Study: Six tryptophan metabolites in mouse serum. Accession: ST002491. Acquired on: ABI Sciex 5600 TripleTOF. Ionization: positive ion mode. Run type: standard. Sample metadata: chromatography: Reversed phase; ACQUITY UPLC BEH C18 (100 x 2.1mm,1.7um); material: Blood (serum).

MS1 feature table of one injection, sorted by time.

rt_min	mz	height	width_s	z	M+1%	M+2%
0.95	113.060	4.5e1	24	-	-	-
0.99	445.278	2.1e2	14	-	-	-
0.99	307.084	1.7e2	14	-	-	-
0.99	203.921	1.7e2	19	-	-	-
0.99	217.860	1.6e2	24	-	-	-
0.99	347.817	1.6e2	12	-	-	-
0.99	155.002	1.5e2	12	-	-	-
0.99	128.020	1.4e2	12	-	-	-
0.99	153.052	1.4e2	40	-	-	-
0.99	139.111	1.2e2	14	-	-	-
0.99	142.991	9.2e1	19	-	-	-
0.99	332.217	8.9e1	26	-	-	-
0.99	214.113	8.8e1	26	-	-	-
0.99	283.827	8.3e1	21	-	-	-
0.99	256.890	7.9e1	29	-	-	-
0.99	270.887	7.0e1	24	-	-	-
0.99	139.074	5.8e1	33	-	-	-
1.03	191.938	1.6e2	67	-	-	-
1.07	129.956	5.7e1	21	-	-	-
1.07	75.025	4.5e1	31	-	-	-
1.11	467.322	1.5e2	14	-	-	-
1.11	387.199	1.4e2	26	-	-	-
1.11	338.221	8.3e1	26	-	-	-
1.11	393.083	7.9e1	24	-	-	-
1.11	327.079	6.2e1	31	-	-	-
1.11	127.975	6.0e1	57	-	-	-
1.11	175.978	5.8e1	26	-	-	-
1.15	372.101	5.5e2	26	-	-	-
1.15	329.158	3.0e2	12	-	-	-
1.15	357.189	2.8e2	21	-	-	-
1.15	126.969	2.5e2	21	-	-	-
1.15	245.077	2.4e2	10	-	-	-
1.15	341.095	2.0e2	17	-	-	-
1.15	184.058	1.9e2	19	-	-	-
1.15	251.185	1.8e2	33	-	-	-
1.15	392.816	1.7e2	21	-	-	-
1.15	80.049	1.4e2	21	-	-	-
1.15	463.807	9.5e1	64	-	-	-
1.15	103.956	7.5e1	12	-	-	-
1.15	151.112	7.2e1	33	-	-	-
1.15	94.965	6.7e1	24	-	-	-
1.15	157.047	4.9e1	19	-	-	-
1.19	160.965	7.8e1	38	-	-	-
1.23	162.969	3.3e2	14	-	-	-
1.27	60.044	2.9e2	12	-	-	-
1.27	172.977	1.5e2	17	-	-	-
1.27	214.915	6.4e1	38	-	-	-
1.27	279.865	6.0e1	14	-	-	-
1.31	351.238	2.4e2	26	-	-	-
1.31	445.119	1.5e2	40	-	-	-
1.31	138.970	1.2e2	78	-	-	-
1.31	356.070	1.0e2	26	-	-	-
1.31	414.269	9.5e1	14	-	-	-
1.31	276.894	7.5e1	21	-	-	-
1.31	153.127	6.6e1	45	-	-	-
1.31	87.043	6.6e1	33	-	-	-
1.31	64.005	5.8e1	14	-	-	-
1.35	297.081	2.8e2	12	-	-	-
1.35	398.761	2.6e2	14	-	-	-
1.35	373.099	2.5e2	48	-	-	-
1.35	241.885	2.0e2	21	-	-	-
1.35	156.042	1.9e2	45	-	-	-
1.35	272.878	1.8e2	10	-	-	-
1.35	186.980	1.6e2	12	-	-	-
1.35	393.295	1.6e2	38	-	-	-
1.35	173.079	1.4e2	14	-	-	-
1.35	191.105	1.4e2	38	-	-	-
1.35	210.923	1.3e2	29	-	-	-
1.35	511.349	1.1e2	40	-	-	-
1.35	229.105	1.0e2	19	-	-	-
1.35	336.129	1.0e2	12	-	-	-
1.35	201.888	9.8e1	19	-	-	-
1.35	125.967	8.3e1	14	-	-	-
1.35	345.187	8.3e1	17	-	-	-
1.35	253.908	7.6e1	38	-	-	-
1.35	219.175	7.3e1	21	-	-	-
1.35	52.006	6.4e1	21	-	-	-
1.39	262.859	7.0e1	17	-	-	-
1.39	301.855	6.9e1	26	-	-	-
1.43	475.288	1.0e2	33	-	-	-
1.43	145.034	5.9e1	93	-	-	-
1.47	246.931	1.2e3	7	-	-	-
1.47	78.778	1.0e3	7	-	-	-
1.47	134.956	6.4e2	10	-	-	-
1.47	179.017	5.9e2	7	-	-	-
1.47	281.898	2.3e2	17	-	-	-
1.47	168.917	1.7e2	10	-	-	-
1.47	114.986	1.7e2	7	-	-	-
1.47	58.988	1.6e2	12	-	-	-
1.47	483.353	8.9e1	36	-	-	-
1.51	162.973	1.2e3	10	-	-	-
1.51	167.954	6.8e2	10	-	-	-
1.51	146.996	6.3e2	17	-	-	-
1.51	133.948	4.5e2	7	-	-	-
1.51	180.944	3.5e2	10	-	-	-
1.51	330.842	2.4e2	14	-	-	-
1.51	299.146	2.0e2	52	-	-	-
1.51	307.081	1.9e2	38	-	-	-
1.51	258.143	1.4e2	29	-	-	-
1.51	95.015	1.3e2	21	-	-	-
1.51	272.155	1.3e2	24	-	-	-
1.51	132.961	1.1e2	12	-	-	-
1.51	174.954	9.8e1	19	-	-	-
1.51	170.914	7.7e1	10	-	-	-
1.51	153.090	7.3e1	24	-	-	-
1.51	547.347	6.9e1	21	-	-	-
1.55	194.117	2.5e2	19	-	-	-
1.63	122.964	1.6e2	17	-	-	-
1.63	68.993	5.3e1	12	-	-	-
1.67	129.052	1.1e3	10	-	-	-
1.67	140.994	2.1e2	24	-	-	-
1.67	253.837	1.4e2	12	-	-	-
1.67	126.967	1.3e2	17	-	-	-
1.67	272.879	1.2e2	38	-	-	-
1.67	246.862	7.5e1	14	-	-	-
1.67	331.814	6.2e1	14	-	-	-
1.70	447.291	2.9e2	19	-	-	-
1.70	271.117	2.7e2	12	-	-	-
1.70	288.921	2.0e2	10	-	-	-
1.70	223.062	1.9e2	29	-	-	-
1.70	408.792	1.7e2	14	-	-	-
1.70	183.964	1.4e2	14	-	-	-
1.70	373.184	1.4e2	12	-	-	-
1.70	310.849	1.2e2	17	-	-	-
1.70	394.301	1.2e2	21	-	-	-
1.70	136.927	1.0e2	29	-	-	-
1.70	201.078	1.0e2	19	-	-	-
1.70	445.277	1.0e2	10	-	-	-
1.70	410.276	9.6e1	24	-	-	-
1.70	95.973	8.9e1	62	-	-	-
1.70	82.015	8.5e1	19	-	-	-
1.70	181.926	7.2e1	17	-	-	-
1.70	123.043	5.3e1	45	-	-	-
1.74	247.894	9.5e1	48	-	-	-
1.74	304.891	9.4e1	36	-	-	-
1.74	262.860	8.3e1	19	-	-	-
1.78	336.131	7.5e1	17	-	-	-
1.78	279.863	6.7e1	26	-	-	-
1.82	98.961	2.2e2	21	-	-	-
1.82	213.073	6.4e1	17	-	-	-
1.82	275.856	6.3e1	19	-	-	-
1.82	161.970	6.2e1	14	-	-	-
1.82	151.112	4.5e1	21	-	-	-
1.86	283.828	1.1e2	36	-	-	-
1.86	69.010	9.7e1	26	-	-	-
1.86	239.237	8.8e1	74	-	-	-
1.86	158.154	7.5e1	29	-	-	-
1.86	171.063	6.0e1	29	-	-	-
1.90	154.966	2.7e2	10	-	-	-
1.90	171.993	2.2e2	38	-	-	-
1.90	303.883	1.9e2	26	-	-	-
1.90	234.944	1.8e2	12	-	-	-
1.90	330.845	1.8e2	12	-	-	-
1.90	185.924	1.6e2	12	-	-	-
1.90	262.857	1.6e2	14	-	-	-
1.90	141.935	1.6e2	10	-	-	-
1.90	298.870	1.5e2	10	-	-	-
1.90	283.262	1.5e2	24	-	-	-
1.90	489.306	1.5e2	21	-	-	-
1.90	155.003	1.1e2	14	-	-	-
1.90	445.276	1.0e2	74	-	-	-
1.90	94.965	8.0e1	57	-	-	-
1.90	66.019	7.6e1	48	-	-	-
1.90	289.201	7.5e1	10	-	-	-
1.90	183.929	6.7e1	31	-	-	-
1.90	91.054	5.8e1	36	-	-	-
1.94	281.053	8.6e1	26	-	-	-
1.94	358.201	7.2e1	10	-	-	-
1.94	213.923	6.6e1	29	-	-	-
1.94	231.158	5.2e1	19	-	-	-
1.94	52.005	4.8e1	26	-	-	-
1.94	437.277	4.8e1	31	-	-	-
1.94	75.044	4.5e1	36	-	-	-
1.98	134.081	4.5e1	36	-	-	-
1.98	61.028	4.4e1	36	-	-	-
1.98	171.100	3.7e1	17	-	-	-
1.98	185.043	3.5e1	17	-	-	-
2.02	255.832	7.8e1	21	-	-	-
2.06	275.889	2.3e2	52	-	-	-
2.06	249.182	1.2e2	12	-	-	-
2.06	392.814	1.1e2	38	-	-	-
2.06	547.343	1.1e2	10	-	-	-
2.06	296.863	1.1e2	19	-	-	-
2.06	146.937	9.3e1	36	-	-	-
2.06	114.986	7.7e1	14	-	-	-
2.06	331.817	7.5e1	21	-	-	-
2.06	155.972	7.3e1	12	-	-	-
2.06	85.941	7.1e1	38	-	-	-
2.06	144.065	5.7e1	26	-	-	-
2.10	409.281	3.8e2	10	-	-	-
2.10	347.816	1.8e2	7	-	-	-
2.10	155.068	1.8e2	14	-	-	-
2.10	241.883	1.6e2	26	-	-	-
2.10	322.872	1.3e2	14	-	-	-
2.10	286.133	1.2e2	36	-	-	-
2.10	278.892	1.2e2	10	-	-	-
2.10	115.938	1.2e2	12	-	-	-
2.10	80.049	1.2e2	36	-	-	-
2.10	253.833	1.2e2	14	-	-	-
2.10	267.267	9.7e1	31	-	-	-
2.10	87.943	9.7e1	21	-	-	-
2.10	215.089	9.1e1	31	-	-	-
2.10	374.099	8.0e1	48	-	-	-
2.10	157.969	7.8e1	36	-	-	-
2.10	290.891	7.0e1	29	-	-	-
2.10	270.889	6.8e1	24	-	-	-
2.14	234.098	6.7e1	29	-	-	-
2.14	225.914	5.7e1	29	-	-	-
2.14	121.028	4.4e1	38	-	-	-
2.14	169.047	4.2e1	14	-	-	-
2.18	235.168	8.1e1	38	-	-	-
2.22	98.962	2.0e2	31	-	-	-
2.22	109.100	5.9e1	38	-	-	-
2.26	177.948	1.1e2	12	-	-	-
2.26	277.859	1.0e2	12	-	-	-
2.26	101.964	8.6e1	69	-	-	-
2.26	246.860	8.3e1	21	-	-	-
2.26	276.896	7.8e1	26	-	-	-
2.26	363.077	6.8e1	21	-	-	-
2.26	193.121	5.8e1	43	-	-	-
2.26	161.969	5.8e1	12	-	-	-
2.26	153.092	5.6e1	17	-	-	-
2.26	283.263	5.2e1	19	-	-	-
2.26	81.070	4.9e1	21	-	-	-
2.30	313.162	3.8e2	10	-	-	-
2.30	367.269	3.7e2	21	-	-	-
2.30	239.087	2.0e2	26	-	-	-
2.30	374.222	1.2e2	29	-	-	-
2.30	336.130	1.2e2	21	-	-	-
2.30	219.897	1.1e2	55	-	-	-
2.30	221.151	1.0e2	26	-	-	-
2.30	361.234	1.0e2	57	-	-	-
2.30	129.972	9.7e1	19	-	-	-
2.30	193.922	9.3e1	33	-	-	-
2.30	415.230	8.7e1	38	-	-	-
2.30	263.866	8.6e1	36	-	-	-
2.30	213.074	8.5e1	14	-	-	-
2.30	385.221	8.3e1	33	-	-	-
2.30	316.182	7.7e1	50	-	-	-
2.30	308.208	7.4e1	50	-	-	-
2.30	285.844	7.2e1	17	-	-	-
2.30	360.208	6.0e1	19	-	-	-
2.34	204.098	2.6e2	14	-	-	-
2.34	357.187	2.4e2	12	-	-	-
2.34	201.076	2.3e2	12	-	-	-
2.34	511.348	2.0e2	17	-	-	-
2.34	329.158	2.0e2	24	-	-	-
2.34	821.372	1.7e2	17	-	-	-
2.34	371.316	1.5e2	36	-	-	-
2.34	155.002	1.5e2	14	-	-	-
2.34	392.293	1.5e2	24	-	-	-
2.34	90.947	1.5e2	14	-	-	-
2.34	226.950	1.0e2	33	-	-	-
2.34	217.860	1.0e2	38	-	-	-
2.34	216.130	6.2e1	59	-	-	-
2.38	194.118	6.0e2	14	-	-	-
2.38	108.080	9.0e1	21	-	-	-
2.42	115.963	1.2e2	52	-	-	-
2.42	337.860	1.1e2	21	-	-	-
2.42	247.890	7.1e1	24	-	-	-
2.46	309.227	2.6e2	69	-	-	-
2.46	256.078	2.6e2	17	-	-	-
2.46	525.362	2.1e2	19	-	-	-
2.46	275.161	2.1e2	12	-	-	-
2.46	276.118	2.0e2	14	-	-	-
2.46	313.907	1.8e2	17	-	-	-
2.46	289.126	1.3e2	17	-	-	-
2.46	172.957	1.2e2	86	-	-	-
2.46	483.357	1.0e2	17	-	-	-
2.46	172.978	1.0e2	24	-	-	-
2.46	151.111	9.6e1	31	-	-	-
2.46	123.963	8.9e1	50	-	-	-
2.46	338.221	7.7e1	24	-	-	-
2.46	56.049	6.6e1	64	-	-	-
2.46	426.312	6.5e1	19	-	-	-
2.46	125.095	4.7e1	62	-	-	-
2.46	181.925	4.6e1	33	-	-	-
2.50	122.963	5.2e2	45	-	-	-
2.50	68.994	2.8e2	29	-	-	-
2.50	288.922	2.5e2	10	-	-	-
2.50	178.122	2.2e2	17	-	-	-
2.50	179.105	1.6e2	10	-	-	-
2.50	432.267	1.6e2	21	-	-	-
2.50	315.141	1.6e2	24	-	-	-
2.50	111.966	1.5e2	7	-	-	-
2.50	408.790	1.5e2	26	-	-	-
2.50	475.290	1.5e2	14	-	-	-
2.50	297.082	1.4e2	14	-	-	-
2.50	126.966	1.3e2	26	-	-	-
2.50	505.332	1.3e2	55	-	-	-
2.50	171.063	1.1e2	36	-	-	-
2.50	83.997	9.7e1	38	-	-	-
2.50	89.507	9.5e1	7	-	-	-
2.50	139.111	7.2e1	17	-	-	-
2.50	130.159	6.4e1	69	-	-	-
2.50	135.925	5.9e1	24	-	-	-
2.50	121.064	5.5e1	24	-	-	-
2.50	109.943	4.7e1	26	-	-	-
2.54	272.879	7.7e1	19	-	-	-
2.54	184.923	5.8e1	17	-	-	-
2.58	387.238	1.6e2	17	-	-	-
2.62	173.078	1.2e3	7	-	-	-
2.62	55.010	2.0e2	14	-	-	-
2.62	296.865	9.0e1	14	-	-	-
2.62	284.835	5.7e1	14	-	-	-
2.65	294.863	1.9e2	31	-	-	-
2.65	82.996	1.8e2	33	-	-	-
2.65	517.297	1.3e2	24	-	-	-
2.65	82.014	9.8e1	38	-	-	-
2.65	187.923	8.2e1	81	-	-	-
2.65	157.046	8.0e1	14	-	-	-
2.65	158.154	7.8e1	43	-	-	-
2.65	225.914	7.4e1	26	-	-	-
2.65	169.047	7.0e1	14	-	-	-
2.65	265.861	6.4e1	26	-	-	-
2.65	195.101	6.2e1	21	-	-	-
2.69	299.147	3.6e2	14	-	-	-
2.69	409.280	2.5e2	31	-	-	-
2.69	183.063	1.8e2	26	-	-	-
2.69	167.917	1.7e2	33	-	-	-
2.69	330.197	1.4e2	29	-	-	-
2.69	161.096	1.4e2	12	-	-	-
2.69	301.143	1.4e2	31	-	-	-
2.69	122.096	1.3e2	29	-	-	-
2.69	119.087	1.2e2	17	-	-	-
2.69	230.891	1.1e2	26	-	-	-
2.69	278.891	1.1e2	24	-	-	-
2.69	235.171	1.1e2	40	-	-	-
2.69	445.241	1.1e2	12	-	-	-
2.69	184.962	8.3e1	24	-	-	-
2.69	150.930	8.2e1	33	-	-	-
2.69	212.054	7.3e1	40	-	-	-
2.69	153.128	6.9e1	36	-	-	-
2.69	299.107	6.7e1	14	-	-	-
2.69	141.069	6.6e1	24	-	-	-
2.69	179.107	6.0e1	26	-	-	-
2.73	533.327	8.6e1	17	-	-	-
2.73	171.100	6.2e1	55	-	-	-
2.73	360.206	5.8e1	14	-	-	-
2.73	135.944	5.4e1	19	-	-	-
2.73	200.098	4.6e1	31	-	-	-
2.77	279.863	6.0e1	17	-	-	-
2.81	81.937	9.2e1	43	-	-	-
2.81	441.298	5.6e1	19	-	-	-
2.85	189.043	8.3e2	7	-	-	-
2.85	205.016	7.3e2	7	-	-	-
2.85	313.143	1.4e2	21	-	-	-
2.85	453.306	1.4e2	121	-	-	-
2.85	155.002	7.8e1	14	-	-	-
2.85	109.101	7.8e1	17	-	-	-
2.85	85.941	7.7e1	43	-	-	-
2.85	241.068	7.4e1	19	-	-	-
2.85	53.939	7.0e1	19	-	-	-
2.85	363.076	6.9e1	26	-	-	-
2.85	135.081	6.9e1	24	-	-	-
2.89	401.218	3.8e2	10	-	-	-
2.89	293.198	3.6e2	21	-	-	-
2.89	429.244	2.9e2	7	-	-	-
2.89	309.229	2.8e2	55	-	-	-
2.89	193.927	2.3e2	19	-	-	-
2.89	371.204	2.3e2	19	-	-	-
2.89	459.254	2.0e2	24	-	-	-
2.89	336.128	1.5e2	17	-	-	-
2.89	183.963	1.4e2	14	-	-	-
2.89	341.094	1.4e2	26	-	-	-
2.89	253.182	1.3e2	14	-	-	-
2.89	181.084	1.2e2	12	-	-	-
2.89	269.074	1.2e2	33	-	-	-
2.89	55.011	1.1e2	14	-	-	-
2.89	108.961	7.4e1	43	-	-	-
2.89	91.054	5.7e1	38	-	-	-
2.89	75.044	4.6e1	26	-	-	-
2.93	345.187	7.4e1	26	-	-	-
2.93	157.965	6.5e1	33	-	-	-
2.93	271.263	4.9e1	33	-	-	-
2.97	358.199	1.2e2	62	-	-	-
3.01	293.856	2.5e2	36	-	-	-
3.01	69.011	1.4e2	67	-	-	-
3.01	257.098	9.2e1	7	-	-	-
3.01	511.348	8.6e1	45	-	-	-
3.01	161.971	7.5e1	48	-	-	-
3.01	130.158	7.2e1	50	-	-	-
3.01	221.154	6.2e1	17	-	-	-
3.01	125.966	5.1e1	33	-	-	-
3.01	137.059	4.9e1	21	-	-	-
3.05	468.326	3.0e2	14	-	-	-
3.05	275.889	2.8e2	40	-	-	-
3.05	274.173	2.7e2	12	-	-	-
3.05	393.297	2.4e2	26	-	-	-
3.05	475.288	2.1e2	29	-	-	-
3.05	272.880	2.0e2	17	-	-	-
3.05	249.186	1.8e2	31	-	-	-
3.05	153.053	1.8e2	31	-	-	-
3.05	253.838	1.7e2	19	-	-	-
3.05	271.115	1.5e2	40	-	-	-
3.05	258.253	1.4e2	12	-	-	-
3.05	177.089	1.2e2	45	-	-	-
3.05	113.059	1.1e2	17	-	-	-
3.05	277.861	1.1e2	71	-	-	-
3.05	226.952	8.9e1	14	-	-	-
